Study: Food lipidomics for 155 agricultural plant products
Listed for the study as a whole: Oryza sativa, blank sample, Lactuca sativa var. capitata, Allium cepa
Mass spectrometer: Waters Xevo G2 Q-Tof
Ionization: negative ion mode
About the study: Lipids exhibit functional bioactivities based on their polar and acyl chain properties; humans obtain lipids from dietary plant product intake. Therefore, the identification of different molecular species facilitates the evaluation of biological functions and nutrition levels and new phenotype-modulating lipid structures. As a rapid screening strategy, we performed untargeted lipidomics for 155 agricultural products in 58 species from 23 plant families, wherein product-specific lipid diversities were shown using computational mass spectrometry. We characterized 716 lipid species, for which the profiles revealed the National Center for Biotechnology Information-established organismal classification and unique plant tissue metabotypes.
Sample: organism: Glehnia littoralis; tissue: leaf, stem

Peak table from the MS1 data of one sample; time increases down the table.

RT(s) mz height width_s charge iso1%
312 1287.924 3.0e3 5 1 110
312 989.520 1.2e3 8 - -
314 937.533 2.7e5 7 1 73
314 1051.512 7.8e3 8 1 79
314 954.526 7.5e3 8 1 86
314 927.505 3.2e3 9 1 79
314 957.520 1.1e3 8 - -
314 197.808 1.0e3 13 - -
314 1025.548 9.3e2 7 - -
316 951.549 6.8e3 7 1 91
316 1052.508 6.5e3 9 1 69
316 975.560 2.3e3 8 - -
316 987.555 1.6e3 8 - -
316 1007.542 1.3e3 7 1 81
316 999.563 1.2e3 10 1 97
316 1003.551 1.1e3 8 1 53
316 556.510 9.8e2 8 - -
316 134.895 9.4e2 7 - -
317 977.549 2.5e3 8 1 55
317 988.560 1.8e3 8 - -
317 1005.536 1.4e3 9 - -
317 842.668 1.2e3 5 - -
318 1409.956 2.5e3 3 1 84
318 467.445 2.4e3 6 1 38
318 888.673 1.8e3 7 1 64
318 180.840 1.5e3 7 - -
319 677.408 2.9e3 4 - -
319 1002.694 1.3e3 5 - -
319 905.664 1.0e3 5 1 44
320 517.426 2.7e4 6 1 36
320 1001.691 1.2e3 4 - -
321 784.588 2.4e3 7 1 70
321 769.568 9.2e2 9 1 56
322 671.460 1.5e3 5 - -
322 857.611 1.0e3 11 - -
322 671.469 1.4e3 4 - -
322 492.491 1.4e3 3 - -
322 395.388 1.2e3 5 - -
323 542.457 3.9e3 4 - -
323 491.480 1.8e3 3 - -
324 763.604 3.1e3 6 1 52
324 535.476 2.8e3 5 1 54
324 700.606 1.1e3 4 1 60
325 195.807 1.1e3 3 - -
325 809.610 1.4e3 6 1 76
325 827.611 9.6e2 2 - -
325 672.466 8.8e2 11 - -
325 682.597 3.6e3 3 1 44
325 826.584 1.2e3 7 - -
325 699.589 1.1e3 9 - -
326 702.584 1.8e3 6 1 57
326 712.608 2.9e3 4 1 38
326 729.602 1.7e3 5 1 48
326 666.602 1.5e3 6 - -
326 828.605 1.2e3 5 1 42
328 765.619 1.4e4 5 1 44
328 811.622 1.2e4 6 1 63
328 515.449 7.9e3 6 1 20
328 573.452 6.3e3 6 1 45
328 561.453 6.2e3 5 1 39
328 516.449 4.0e3 6 - -
328 870.627 3.9e3 8 1 60
328 801.594 3.3e3 6 - -
328 803.593 2.3e3 6 1 49
329 527.416 2.4e3 12 - -
331 570.524 1.1e4 5 1 37
331 616.530 4.3e3 5 - -
331 409.402 1.9e3 6 - -
331 489.430 1.3e3 3 - -
333 798.600 9.2e3 9 1 53
333 395.389 3.0e3 8 1 25
333 928.508 1.1e3 7 - -
333 955.523 1.0e3 8 1 36
334 531.442 2.3e5 8 1 38
334 937.533 2.3e4 7 1 77
334 1063.888 1.6e4 5 1 83
334 691.425 1.5e4 8 1 43
334 1423.972 1.1e4 7 1 117
334 1426.975 4.7e3 7 - -
334 178.842 3.7e3 10 - -
334 158.975 3.7e3 8 1 14
334 615.476 2.9e3 6 - -
334 176.844 2.5e3 9 - -
334 567.417 2.1e3 7 - -
334 692.280 1.3e3 7 - -
334 695.462 1.1e3 22 - -
334 711.294 1.0e3 5 - -
336 594.436 8.1e3 8 1 34
336 100.934 2.5e3 17 - -
336 689.436 1.0e3 9 - -
338 637.589 9.4e2 6 - -
340 559.471 2.4e3 5 1 45
340 871.617 1.3e3 4 1 67
340 714.623 1.2e3 4 - -
342 743.614 4.6e3 3 1 46
342 696.613 4.1e3 4 1 53
342 881.649 3.3e3 9 1 74
342 840.604 2.3e3 4 1 78
342 713.600 2.0e3 5 - -
342 686.586 1.5e3 4 1 49
342 681.619 1.4e3 4 - -
342 726.624 6.4e3 4 1 52
342 716.595 4.0e3 5 1 51
342 886.654 1.4e3 9 - -
342 765.636 1.0e3 3 1 43
342 109.040 9.5e2 3 - -
342 680.620 2.8e3 5 1 46
342 827.619 1.4e3 5 - -
343 976.737 3.7e3 4 1 48
343 529.464 1.5e3 4 - -
343 797.600 1.3e3 7 - -
343 530.462 9.2e2 1 - -
344 798.598 1.3e3 2 - -
344 575.469 1.1e3 4 - -
344 588.504 1.0e3 1 - -
344 671.465 1.6e3 35 1 51
344 916.709 1.3e3 5 - -
345 395.389 3.2e3 3 1 40
345 906.682 1.1e3 2 - -
345 887.646 9.9e2 4 - -
346 423.420 1.4e4 6 1 35
346 1029.723 1.0e3 8 - -
347 299.204 1.0e3 6 - -
347 812.616 1.4e4 6 1 48
347 869.639 8.9e2 5 - -
348 765.618 1.3e3 6 1 61
350 705.443 1.3e3 5 - -
350 608.450 1.2e3 7 1 59
350 545.457 3.4e4 5 1 38
350 495.475 1.5e3 5 - -
351 881.649 5.6e3 6 1 80
351 886.652 9.3e2 5 - -
352 698.628 2.5e3 4 1 38
352 158.974 1.5e3 24 - -
353 718.614 1.3e3 5 1 54
353 682.632 1.3e3 5 - -
353 745.631 1.2e3 4 1 62
353 858.648 1.1e3 4 1 34
353 843.611 9.2e2 5 - -
353 423.420 4.9e3 5 1 37
353 842.604 9.9e2 6 - -
353 729.646 9.6e2 7 - -
354 180.838 1.2e3 6 - -
355 505.460 2.0e3 4 1 49
355 857.657 1.8e3 3 - -
355 780.605 2.7e3 6 1 48
355 727.622 2.3e3 7 - -
356 710.630 7.7e3 5 1 44
356 700.607 2.1e3 5 - -
356 824.607 1.6e3 5 - -
356 730.609 1.5e3 3 - -
356 740.643 1.4e3 7 - -
357 901.665 1.6e3 7 1 35
357 664.622 1.2e3 5 - -
358 883.666 1.8e4 6 1 59
358 873.635 3.9e3 7 1 52
360 543.477 1.5e4 5 1 43
360 589.483 1.2e4 6 1 35
360 870.644 8.7e2 5 - -
361 763.596 8.9e2 8 - -
362 826.631 1.3e4 7 1 49
362 764.611 4.4e3 18 1 53
363 857.652 6.5e3 5 1 69
363 437.440 2.6e3 6 1 32
363 848.632 8.9e2 7 - -
364 517.463 3.1e3 5 1 38
364 1387.109 1.2e3 5 - -
364 627.462 1.1e3 5 - -
365 559.474 1.2e5 6 1 40
365 719.457 3.9e3 6 1 52
365 1119.954 1.2e3 4 - -
365 811.623 9.7e2 8 - -
367 869.559 6.0e3 6 1 79
367 712.647 2.1e3 5 1 58
368 702.615 9.4e2 3 - -
370 587.502 1.9e3 5 1 36
370 555.411 1.0e3 6 1 43
371 859.665 2.0e4 6 1 59
371 849.636 4.6e3 6 1 61
371 876.654 1.9e3 7 - -
371 724.646 1.3e3 5 - -
371 744.630 8.8e2 3 - -
372 754.653 1.1e3 4 - -
374 914.677 1.1e3 10 - -
375 158.977 1.4e3 18 - -
375 558.496 1.2e3 4 - -
375 886.694 9.6e2 2 - -
376 885.682 2.4e3 4 - -
376 603.499 1.6e3 4 1 58
376 877.641 1.3e3 1 - -
376 672.468 9.0e2 2 - -
376 557.490 1.9e3 3 - -
376 423.420 3.9e3 4 1 33
377 840.646 4.7e3 6 1 48
378 869.554 9.9e2 7 - -
379 197.808 1.4e3 13 - -
379 195.812 9.1e2 12 - -
380 451.453 1.7e4 5 1 38
380 573.493 1.2e3 6 - -
380 695.474 9.5e2 7 1 59
380 531.406 1.9e4 5 1 32
381 914.691 9.0e2 8 - -
384 1006.776 1.0e3 2 - -
385 873.684 1.4e3 6 1 63
385 180.839 1.1e3 16 - -
385 873.672 1.3e3 3 - -
385 1005.766 1.1e3 5 - -
388 176.846 2.2e3 4 - -
388 109.040 1.0e3 8 - -
389 180.837 9.5e2 2 - -
390 617.516 6.9e3 5 1 39
390 299.199 9.2e2 6 - -
391 571.509 8.2e3 5 1 58
391 885.690 1.0e3 4 1 83
391 800.581 1.0e3 5 1 52
393 764.610 2.3e3 7 1 69
393 180.841 1.6e3 5 - -
393 854.659 1.0e3 7 - -
394 176.844 2.1e3 9 - -
394 697.489 9.9e2 2 - -
396 587.503 1.4e3 5 - -
396 195.813 1.2e3 4 - -
397 764.602 1.9e3 2 - -
397 545.424 2.3e3 4 1 38
397 197.808 1.3e3 2 - -
397 176.842 1.3e3 3 - -
398 888.699 1.8e3 5 1 40
398 765.619 1.0e3 2 - -
399 887.695 2.9e3 4 - -
399 100.933 2.0e3 13 - -
399 877.672 1.2e3 3 1 46
401 180.842 9.7e2 3 - -
401 144.882 1.2e3 1 - -
401 583.436 1.7e3 4 1 45
402 451.450 9.0e2 2 - -
403 1448.964 9.4e2 3 - -
404 1445.948 2.8e3 8 1 114
405 848.603 2.4e3 3 1 63
405 158.974 1.7e3 6 - -
407 195.811 1.0e3 13 - -
407 158.976 1.1e3 7 - -
409 671.465 1.0e3 7 - -
410 1446.937 1.6e3 3 - -
411 559.437 3.6e4 6 1 38
412 176.842 1.3e3 10 - -
414 862.618 6.6e3 5 1 70
414 479.479 1.2e3 2 - -
416 991.811 9.6e2 5 1 76
417 158.976 1.1e3 4 - -
418 1447.964 8.4e3 9 1 85
418 1037.821 1.9e3 11 1 63
420 176.841 9.9e2 3 - -
421 1450.982 1.4e3 8 - -
422 180.840 1.1e3 24 - -
423 794.618 1.2e3 5 - -
423 783.590 1.1e3 1 - -
423 793.617 2.1e3 3 1 61
424 671.464 1.2e3 10 - -
424 1450.961 1.0e3 2 - -
425 100.932 1.3e3 2 - -
426 573.449 2.9e3 2 - -
427 573.453 2.1e3 2 - -
427 195.812 9.7e2 6 - -
428 109.041 1.1e3 4 - -
430 795.627 9.5e2 4 - -
432 195.810 1.1e3 4 - -
433 671.470 1.0e3 8 - -
434 1447.976 1.2e3 3 - -
434 176.844 1.3e3 12 - -
438 100.933 2.1e3 5 - -
439 1449.977 1.0e3 6 - -
439 180.839 9.8e2 2 - -
441 587.469 1.1e4 5 1 40
441 176.844 1.6e3 13 - -
443 299.204 9.0e2 9 - -
444 178.842 2.0e3 17 - -
444 180.840 9.9e2 8 - -
445 197.809 1.0e3 5 - -
446 941.746 1.0e3 2 1 55
447 671.466 1.3e3 8 - -
448 144.878 8.9e2 2 - -
449 990.801 1.5e3 3 - -
449 1027.782 9.3e2 2 - -
452 943.762 2.3e3 5 - -
452 989.796 1.1e3 7 - -
453 991.803 1.7e3 6 1 34
453 944.761 1.4e3 5 1 36
453 671.468 1.1e3 7 - -
453 197.808 1.2e3 9 - -
453 933.734 9.4e2 3 - -
453 180.844 9.1e2 3 - -
454 176.847 1.2e3 2 - -
454 180.841 9.4e2 1 - -
455 178.842 2.4e3 13 - -
455 990.803 2.4e3 10 - -
457 299.202 1.1e3 3 - -
457 180.840 9.6e2 3 - -
457 158.976 1.7e3 9 - -
457 178.844 1.9e3 3 - -
457 989.799 1.2e3 3 - -
458 109.039 1.1e3 1 - -
458 176.844 1.6e3 12 - -
461 178.842 1.9e3 4 - -
465 178.844 1.7e3 1 - -
465 957.775 2.2e3 5 1 69
466 109.041 1.1e3 5 - -
467 976.817 1.2e3 5 1 52
467 862.692 1.2e3 2 - -
468 975.815 1.4e3 5 - -
468 299.201 1.1e3 10 - -
470 747.607 4.3e3 4 - -
470 671.464 1.1e3 9 - -
470 158.980 9.7e2 3 - -
471 748.617 1.6e4 7 1 57
475 197.807 1.1e3 8 - -
477 176.846 1.0e3 3 - -
477 219.843 9.5e2 2 - -
478 971.790 3.0e3 3 - -
479 961.762 1.0e3 3 - -
479 972.795 1.6e3 4 - -
480 299.199 9.4e2 2 - -
480 1018.829 9.2e2 2 - -
481 100.933 1.6e3 2 - -
483 109.041 1.2e3 6 - -
486 158.975 1.3e3 8 - -
487 178.843 2.3e3 31 - -
487 299.202 1.0e3 5 - -
487 695.470 9.6e2 4 - -
489 195.812 9.8e2 8 - -
489 142.884 1.0e3 2 - -
493 671.466 1.3e3 8 - -
494 299.200 1.0e3 5 - -
496 695.464 9.8e2 3 - -
498 178.844 1.7e3 2 - -
499 1019.810 1.7e3 5 - -
501 158.980 9.9e2 3 - -
503 299.202 1.2e3 5 - -
505 197.808 9.0e2 7 - -
505 1021.822 1.7e3 4 - -
506 195.811 1.1e3 7 - -
506 671.461 9.4e2 13 - -
506 1022.824 1.4e3 4 1 29
508 180.840 1.3e3 22 - -
509 671.472 9.3e2 2 - -
511 109.040 1.1e3 9 - -
511 695.470 8.9e2 1 - -
512 671.465 8.8e2 3 - -
513 197.808 9.7e2 3 - -
514 671.469 1.3e3 1 - -
514 158.975 1.6e3 3 - -
515 816.679 1.6e3 4 1 65
516 176.844 1.7e3 25 - -
517 197.807 9.0e2 3 - -
518 158.975 1.3e3 3 - -
519 109.040 1.1e3 2 - -
519 299.202 1.2e3 4 - -
520 996.792 2.0e3 4 1 78
521 109.041 1.0e3 1 - -
522 996.787 1.2e3 2 - -
524 180.838 9.2e2 2 - -
525 158.976 1.3e3 10 - -
525 671.468 9.3e2 7 - -
526 178.842 2.2e3 29 - -
527 946.781 2.5e3 5 1 70
527 946.772 2.1e3 5 - -
528 975.812 1.1e3 4 1 79
530 299.202 9.2e2 9 - -
532 180.839 1.2e3 7 - -
532 197.808 1.0e3 4 - -
532 100.934 1.9e3 3 - -
535 100.932 9.9e2 3 - -
536 109.042 9.9e2 3 - -
539 158.973 1.1e3 1 - -
541 671.463 1.6e3 1 - -
542 180.843 1.2e3 2 - -
543 109.039 1.0e3 1 - -
544 176.844 1.7e3 15 - -
544 671.471 9.4e2 2 - -
546 180.842 1.1e3 2 - -
546 197.810 9.0e2 3 - -
547 671.460 1.0e3 7 - -
548 178.842 2.5e3 25 - -
549 299.202 9.3e2 9 - -
550 158.975 1.4e3 3 - -
551 959.817 1.2e3 5 1 74
553 178.844 1.8e3 3 - -
554 976.812 2.2e3 7 - -
555 974.807 6.7e3 9 1 76
557 973.800 2.6e3 7 - -
562 178.842 3.1e3 116 - -
565 109.041 9.8e2 8 - -
565 197.809 9.1e2 7 - -
566 195.813 9.0e2 7 - -
571 180.840 1.1e3 8 - -
573 299.203 1.2e3 22 - -
577 671.465 9.8e2 5 1 31
577 158.976 1.3e3 25 - -
578 197.806 9.0e2 4 - -
579 100.934 1.6e3 5 - -
579 176.844 1.7e3 16 - -
